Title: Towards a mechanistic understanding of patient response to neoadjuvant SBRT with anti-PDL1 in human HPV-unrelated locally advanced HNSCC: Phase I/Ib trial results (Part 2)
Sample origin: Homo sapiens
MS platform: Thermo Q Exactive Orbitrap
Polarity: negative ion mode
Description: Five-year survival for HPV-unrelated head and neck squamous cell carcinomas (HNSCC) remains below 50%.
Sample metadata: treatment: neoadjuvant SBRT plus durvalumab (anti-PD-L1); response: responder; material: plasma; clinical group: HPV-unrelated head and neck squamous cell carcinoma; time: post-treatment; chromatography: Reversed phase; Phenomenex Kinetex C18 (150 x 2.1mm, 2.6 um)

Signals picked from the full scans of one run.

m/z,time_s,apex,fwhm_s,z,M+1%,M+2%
80.024,85,9.3e3,27,-,-,-
203.936,85,7.1e3,21,-,-,-
96.976,85,6.7e3,15,-,-,-
76.002,85,6.0e3,23,-,-,-
87.027,85,5.4e3,14,-,-,-
112.026,85,5.0e3,3,-,-,-
175.951,86,5.8e3,8,-,-,-
79.016,86,5.4e3,6,-,-,-
94.979,87,1.9e5,37,-,-,-
91.029,87,1.4e5,9,-,-,-
181.991,87,2.2e4,6,-,-,-
150.888,87,1.9e4,21,-,-,-
196.854,87,6.9e3,12,-,-,-
178.858,87,6.5e3,2,-,-,-
130.050,87,6.4e3,14,-,-,-
101.974,87,5.6e3,18,-,-,-
110.974,87,5.6e3,6,-,-,-
152.938,87,5.5e3,4,-,-,-
177.859,87,5.5e3,7,-,-,-
111.044,87,5.5e3,4,-,-,-
234.872,87,5.4e3,7,-,-,-
290.944,87,5.3e3,9,-,-,-
160.841,87,5.9e3,4,-,-,-
105.029,87,4.1e3,5,-,-,-
155.865,88,7.0e3,10,-,-,-
152.885,88,5.3e3,4,-,-,-
217.952,88,4.6e3,3,-,-,-
193.854,88,4.6e3,2,-,-,-
165.836,89,1.3e4,19,-,-,-
131.035,89,1.1e4,5,-,-,-
116.948,89,7.2e3,8,-,-,-
200.880,89,5.7e3,8,-,-,-
151.014,89,5.6e3,4,-,-,-
96.027,89,5.6e3,5,-,-,-
246.977,89,4.6e3,4,-,-,-
88.039,89,4.0e3,3,-,-,-
118.925,89,2.0e4,5,-,-,-
137.891,89,1.7e4,31,-,-,-
118.898,89,1.1e4,15,-,-,-
155.960,89,7.0e3,24,-,-,-
216.853,89,6.7e3,10,-,-,-
159.040,89,6.7e3,23,-,-,-
130.086,89,6.5e3,3,-,-,-
188.887,89,6.2e3,8,-,-,-
170.960,89,5.6e3,11,-,-,-
125.059,89,5.4e3,3,-,-,-
134.071,89,5.2e3,6,-,-,-
307.958,89,5.2e3,6,-,-,-
99.007,90,1.4e4,6,-,-,-
98.011,90,8.1e3,24,-,-,-
138.889,90,6.8e3,7,-,-,-
201.112,91,4.8e4,7,1,8,-
145.050,91,1.4e4,7,-,-,-
166.899,91,6.8e3,28,-,-,-
282.916,91,5.6e3,5,-,-,-
131.081,91,5.2e3,7,-,-,-
237.871,91,6.1e3,3,-,-,-
162.019,91,3.9e3,8,-,-,-
172.940,92,7.3e3,8,-,-,-
151.025,92,5.3e3,11,-,-,-
212.915,92,5.2e3,5,-,-,-
260.941,92,5.1e3,3,-,-,-
276.799,92,4.7e3,3,-,-,-
136.890,93,1.7e5,32,-,-,-
91.029,93,1.5e5,8,-,-,-
197.807,93,8.7e4,12,-,-,-
195.810,93,6.6e4,12,-,-,-
140.985,93,5.8e4,42,-,-,-
135.893,93,5.7e4,32,-,-,-
103.002,93,4.4e4,28,-,-,-
76.986,93,4.3e4,40,-,-,-
136.931,93,4.3e4,39,-,-,-
199.804,93,3.6e4,13,-,-,-
255.822,93,3.1e4,12,-,-,-
178.942,93,2.3e4,40,-,-,-
132.899,93,2.3e4,34,-,-,-
132.029,93,1.6e4,37,-,-,-
163.839,93,1.4e4,19,-,-,-
201.801,93,8.4e3,10,-,-,-
171.946,93,7.2e3,13,-,-,-
126.943,93,6.7e3,10,-,-,-
179.841,93,6.7e3,3,-,-,-
177.844,93,6.2e3,5,-,-,-
285.942,93,5.6e3,23,-,-,-
126.785,93,4.3e3,4,-,-,-
206.861,93,4.7e4,40,-,-,-
224.938,93,2.2e4,34,-,-,-
347.003,93,2.1e4,44,-,-,-
131.035,93,9.7e3,7,-,-,-
143.914,93,6.9e3,15,-,-,-
108.936,93,5.7e3,15,-,-,-
696.744,94,4.8e3,7,-,-,-
115.002,94,5.8e3,14,-,-,-
108.027,94,4.9e3,5,-,-,-
188.985,95,3.2e4,7,-,-,-
257.819,95,2.7e4,32,-,-,-
259.816,95,1.1e4,30,-,-,-
206.871,95,1.0e4,32,-,-,-
290.775,95,6.5e3,7,-,-,-
108.044,95,5.8e3,14,-,-,-
120.953,95,5.4e3,10,-,-,-
98.011,96,6.9e3,9,-,-,-
176.046,96,5.4e3,8,-,-,-
217.952,96,5.0e3,7,-,-,-
105.029,96,4.8e3,4,-,-,-
131.000,97,5.9e3,4,-,-,-
131.035,98,1.2e4,7,-,-,-
79.016,98,5.1e3,3,-,-,-
90.018,98,3.2e4,39,-,-,-
96.019,98,2.3e4,45,-,-,-
180.939,98,6.8e3,27,-,-,-
118.013,98,6.8e3,19,-,-,-
180.041,98,6.2e3,11,-,-,-
76.957,98,4.2e3,3,-,-,-
138.928,99,1.5e4,24,-,-,-
114.989,99,8.9e3,8,-,-,-
218.950,99,7.7e3,7,-,-,-
203.990,99,6.3e3,21,-,-,-
140.071,99,6.0e3,8,-,-,-
109.014,99,5.9e3,8,-,-,-
324.946,99,5.8e3,5,-,-,-
344.998,99,5.8e3,12,-,-,-
96.027,99,5.7e3,8,-,-,-
146.081,99,5.1e3,3,-,-,-
201.025,99,4.9e3,3,-,-,-
152.034,99,4.4e3,5,-,-,-
84.989,99,9.8e4,24,-,-,-
111.019,99,9.0e4,43,-,-,-
102.955,99,8.0e4,9,-,-,-
117.054,99,3.8e4,30,-,-,-
104.952,99,2.4e4,8,-,-,-
92.926,99,2.1e4,9,-,-,-
94.924,99,1.8e4,8,-,-,-
180.972,99,1.8e4,6,-,-,-
248.960,99,7.4e3,4,-,-,-
171.946,99,6.2e3,5,-,-,-
131.081,99,5.6e3,2,-,-,-
194.988,99,5.4e3,5,-,-,-
83.049,99,4.6e3,3,-,-,-
171.040,99,4.5e3,3,-,-,-
100.003,100,6.7e4,45,-,-,-
88.987,100,5.5e4,5,-,-,-
116.034,100,4.7e4,42,-,-,-
100.984,100,2.0e4,39,-,-,-
163.951,100,1.9e4,40,-,-,-
131.045,100,9.7e3,39,-,-,-
282.936,100,8.1e3,7,-,-,-
261.914,100,7.7e3,10,-,-,-
128.009,101,6.1e3,7,-,-,-
76.011,101,5.4e3,9,-,-,-
171.001,102,8.6e3,8,-,-,-
151.025,102,4.8e3,6,-,-,-
157.011,102,1.7e4,8,-,-,-
204.966,102,1.4e4,3,-,-,-
148.918,102,1.3e4,24,-,-,-
117.003,102,7.6e3,23,-,-,-
154.897,102,7.3e3,21,-,-,-
164.926,103,1.3e5,18,-,-,-
88.003,103,5.5e4,42,-,-,-
114.018,103,5.1e4,51,-,-,-
149.936,103,4.7e4,40,-,-,-
178.948,103,3.5e4,23,-,-,-
129.029,103,3.5e4,51,-,-,-
304.914,103,2.7e4,5,-,-,-
256.959,103,2.2e4,9,-,-,-
218.982,103,2.0e4,15,-,-,-
310.931,103,1.3e4,6,-,-,-
176.951,103,1.0e4,15,-,-,-
194.923,103,9.6e3,39,-,-,-
191.946,103,9.6e3,9,-,-,-
318.929,103,9.3e3,17,-,-,-
246.886,103,8.8e3,24,-,-,-
232.972,103,8.7e3,6,-,-,-
142.995,103,8.7e3,9,-,-,-
288.936,103,8.7e3,16,-,-,-
159.939,103,8.5e3,9,-,-,-
106.013,103,7.5e3,25,-,-,-
216.853,103,5.9e3,3,-,-,-
86.023,103,1.8e5,44,-,-,-
115.919,103,1.4e5,13,1,9,-
74.023,103,9.2e4,43,-,-,-
680.750,103,8.9e4,2,-,-,-
398.849,103,7.1e4,2,-,-,-
526.761,103,7.1e4,3,-,-,-
102.018,103,4.3e4,42,-,-,-
71.012,103,4.0e4,42,-,-,-
152.045,103,3.8e4,42,-,-,-
154.061,103,3.5e4,44,-,-,-
486.865,103,3.4e4,1,-,-,-
141.029,103,3.1e4,41,-,-,-
458.871,103,3.1e4,2,-,-,-
130.086,103,2.6e4,1,-,-,-
192.928,103,2.3e4,24,-,-,-
73.039,103,2.2e4,44,-,-,-
129.018,103,1.0e4,6,-,-,-
263.104,104,2.0e5,2,-,-,-
95.024,104,1.7e5,44,-,-,-
125.034,104,9.8e4,43,-,-,-
131.070,104,6.9e4,2,-,-,-
164.071,104,5.0e4,3,-,-,-
100.039,104,4.2e4,24,-,-,-
101.034,104,3.7e4,44,-,-,-
87.018,104,3.6e4,47,-,-,-
139.050,104,3.5e4,5,-,-,-
138.030,104,3.1e4,42,-,-,-
132.922,104,2.9e4,2,-,-,-
141.054,104,1.5e4,4,-,-,-
137.023,104,1.7e5,2,-,-,-
271.070,104,1.4e5,2,-,-,-
275.114,104,9.5e4,1,-,-,-
173.081,104,9.0e4,2,-,-,-
245.139,104,8.7e4,2,-,-,-
204.066,104,7.5e4,1,-,-,-
247.119,104,7.3e4,2,-,-,-
186.113,104,6.5e4,2,-,-,-
269.116,104,5.8e4,1,-,-,-
98.034,104,5.5e4,43,-,-,-
140.045,104,5.4e4,27,-,-,-
242.140,104,5.3e4,2,-,-,-
259.119,104,4.3e4,2,-,-,-
271.119,104,4.3e4,2,-,-,-
257.103,104,4.0e4,2,-,-,-
199.061,104,3.4e4,2,-,-,-
163.039,104,3.0e4,2,-,-,-
180.033,104,2.7e4,2,-,-,-
149.046,104,2.5e4,5,-,-,-
167.070,104,2.5e4,2,-,-,-
135.055,104,2.4e4,3,-,-,-
238.833,104,2.3e4,3,-,-,-
193.073,104,2.1e4,2,-,-,-
96.044,104,2.1e4,2,-,-,-
89.013,104,2.0e4,5,-,-,-
257.139,104,1.9e5,3,1,14,-
269.097,104,1.9e5,1,-,-,-
229.108,104,1.7e5,2,-,-,-
225.060,104,1.5e5,1,-,-,-
100.932,104,1.4e5,3,-,-,-
136.050,104,1.4e5,20,-,-,-
259.155,104,1.4e5,2,-,-,-
123.055,104,1.3e5,4,-,-,-
107.024,104,1.3e5,43,-,-,-
243.123,104,1.3e5,2,-,-,-
122.035,104,1.3e5,41,-,-,-
207.079,104,1.3e5,1,-,-,-
199.097,104,1.2e5,3,-,-,-
148.050,104,1.2e5,3,-,-,-
117.927,104,1.2e5,38,-,-,-
65.013,104,1.1e5,51,-,-,-
200.129,104,1.1e5,1,-,-,-
245.067,104,1.1e5,1,-,-,-
232.059,104,1.0e5,1,-,-,-
275.150,104,1.0e5,2,-,-,-
145.050,104,1.0e5,1,-,-,-
185.081,104,1.0e5,2,-,-,-
211.097,104,9.8e4,2,-,-,-
245.102,104,9.3e4,1,-,-,-
315.085,104,8.8e4,1,-,-,-
287.150,104,8.2e4,3,-,-,-
197.081,104,7.7e4,3,-,-,-
145.086,104,7.5e4,5,-,-,-
273.134,104,7.5e4,2,-,-,-
150.066,104,7.3e4,3,-,-,-
223.097,104,7.1e4,2,-,-,-
241.107,104,6.7e4,2,-,-,-
253.106,104,6.2e4,2,-,-,-
313.127,104,6.2e4,2,-,-,-
225.114,104,6.2e4,2,-,-,-
137.034,104,6.1e4,13,-,-,-
227.092,104,5.4e4,3,-,-,-
285.135,104,5.2e4,2,-,-,-
166.061,104,5.1e4,3,-,-,-
317.160,104,4.8e4,2,-,-,-
297.134,104,4.7e4,2,-,-,-
138.066,104,4.7e4,4,-,-,-
174.055,104,4.6e4,1,-,-,-
389.181,104,4.4e4,1,-,-,-
159.066,104,4.1e4,3,-,-,-
162.066,104,3.9e4,3,-,-,-
231.938,104,3.9e4,2,-,-,-
133.039,104,3.8e4,2,-,-,-
197.118,104,3.7e4,3,-,-,-
116.024,104,3.6e4,3,-,-,-
87.044,104,3.5e4,18,-,-,-
160.051,104,3.4e4,2,-,-,-
104.024,104,3.4e4,20,-,-,-
181.086,104,3.3e4,3,-,-,-
118.926,104,3.2e4,9,-,-,-
125.096,104,2.8e4,2,-,-,-
201.077,104,2.8e4,3,-,-,-
155.107,104,2.8e4,4,-,-,-
270.812,104,2.8e4,3,-,-,-
255.088,104,2.8e4,1,-,-,-
146.035,104,2.8e4,7,-,-,-
112.039,104,2.6e4,30,-,-,-
111.055,104,2.6e4,3,-,-,-
286.166,104,2.4e4,1,-,-,-
327.145,104,2.4e4,2,-,-,-
214.116,104,1.9e4,2,-,-,-
541.266,105,1.7e5,1,-,-,-
539.249,105,1.7e5,1,-,-,-
143.070,105,1.6e5,2,-,-,-
311.666,105,1.5e5,1,-,-,-
291.080,105,1.3e5,1,-,-,-
262.620,105,1.2e5,1,-,-,-
142.065,105,9.5e4,2,-,-,-
153.018,105,8.6e4,1,-,-,-
367.098,105,8.4e4,1,-,-,-
385.169,105,8.3e4,2,-,-,-
155.070,105,8.1e4,2,-,-,-
143.107,105,7.8e4,6,-,-,-
258.171,105,7.4e4,2,-,-,-
183.102,105,7.1e4,2,-,-,-
151.039,105,7.0e4,2,-,-,-
345.155,105,6.8e4,2,-,-,-
153.091,105,6.7e4,3,-,-,-
144.961,105,6.2e4,1,-,-,-
171.047,105,5.4e4,2,-,-,-
128.034,105,5.2e4,19,-,-,-
195.066,105,5.0e4,2,-,-,-
227.129,105,4.8e4,3,-,-,-
160.934,105,4.7e4,2,-,-,-
130.991,105,4.6e4,1,-,-,-
94.028,105,4.2e4,3,-,-,-
239.092,105,4.0e4,1,-,-,-
244.931,105,3.5e4,41,-,-,-
283.119,105,3.2e4,2,-,-,-
237.076,105,3.2e4,2,-,-,-
202.073,105,2.7e4,2,-,-,-
301.166,105,2.7e4,2,-,-,-
194.988,105,2.6e4,1,-,-,-
156.066,105,2.5e4,3,-,-,-
329.161,105,2.4e4,2,-,-,-
101.932,105,2.3e4,2,-,-,-
136.039,105,2.3e4,3,-,-,-
138.018,105,2.2e4,2,-,-,-
113.059,105,1.9e4,2,-,-,-
341.160,105,1.9e4,2,-,-,-
162.018,105,1.8e4,2,-,-,-
198.077,105,1.6e4,2,-,-,-
88.011,105,1.4e4,5,-,-,-
107.048,105,1.9e5,2,-,-,-
185.074,105,1.8e5,2,-,-,-
188.006,105,1.2e5,2,-,-,-
127.000,105,1.1e5,17,-,-,-
79.955,105,1.1e5,2,-,-,-
134.893,105,1.0e5,2,-,-,-
255.232,105,7.5e4,6,-,-,-
343.995,105,6.1e4,49,-,-,-
209.095,105,5.4e4,1,-,-,-
182.008,105,5.2e4,1,-,-,-
91.002,105,4.4e4,9,-,-,-
136.891,105,4.3e4,1,-,-,-
131.035,105,3.9e4,3,-,-,-
151.050,105,3.7e4,3,-,-,-
141.016,105,3.6e4,9,-,-,-
525.269,105,2.9e4,1,-,-,-
104.017,105,2.7e4,39,-,-,-
92.973,105,2.2e4,23,-,-,-
112.014,105,1.7e4,9,-,-,-
387.184,105,3.6e4,1,-,-,-
128.958,105,3.3e4,9,-,-,-
164.926,106,2.0e5,2,-,-,-
192.082,106,1.5e5,2,-,-,-
242.943,106,1.2e5,1,-,-,-
172.993,106,1.1e5,2,-,-,-
190.928,106,8.3e4,2,-,-,-
166.923,106,6.9e4,1,-,-,-
118.965,106,4.4e4,1,-,-,-
157.122,106,1.1e5,16,-,-,-
217.002,106,8.6e4,3,-,-,-
146.937,106,7.6e4,2,-,-,-
383.153,106,7.3e4,1,-,-,-
119.049,106,6.6e4,1,-,-,-
429.069,106,6.5e4,3,-,-,-
204.943,106,4.7e4,1,-,-,-
160.953,106,4.4e4,8,-,-,-
186.078,106,2.3e4,2,-,-,-
134.071,106,2.3e4,3,-,-,-
217.017,106,1.7e5,2,-,-,-
375.097,106,1.5e5,2,-,-,-
331.176,106,1.3e5,2,-,-,-
334.047,106,9.8e4,2,-,-,-
313.127,106,8.0e4,2,-,-,-
315.076,106,6.9e4,2,-,-,-
345.104,106,6.4e4,3,-,-,-
180.988,106,4.8e4,1,-,-,-
379.055,106,4.5e4,2,-,-,-
101.059,107,1.5e5,2,-,-,-
193.090,107,1.3e5,1,-,-,-
103.074,107,1.2e5,2,-,-,-
717.354,107,8.7e4,1,-,-,-
229.018,107,7.0e4,2,-,-,-
537.178,107,6.7e4,2,-,-,-
844.893,107,5.6e4,2,-,-,-
517.174,107,5.2e4,2,-,-,-
413.200,107,4.6e4,2,-,-,-
532.073,107,4.2e4,2,-,-,-
73.028,107,4.2e4,2,-,-,-
612.761,107,3.6e4,3,-,-,-
145.049,107,1.9e5,2,-,-,-
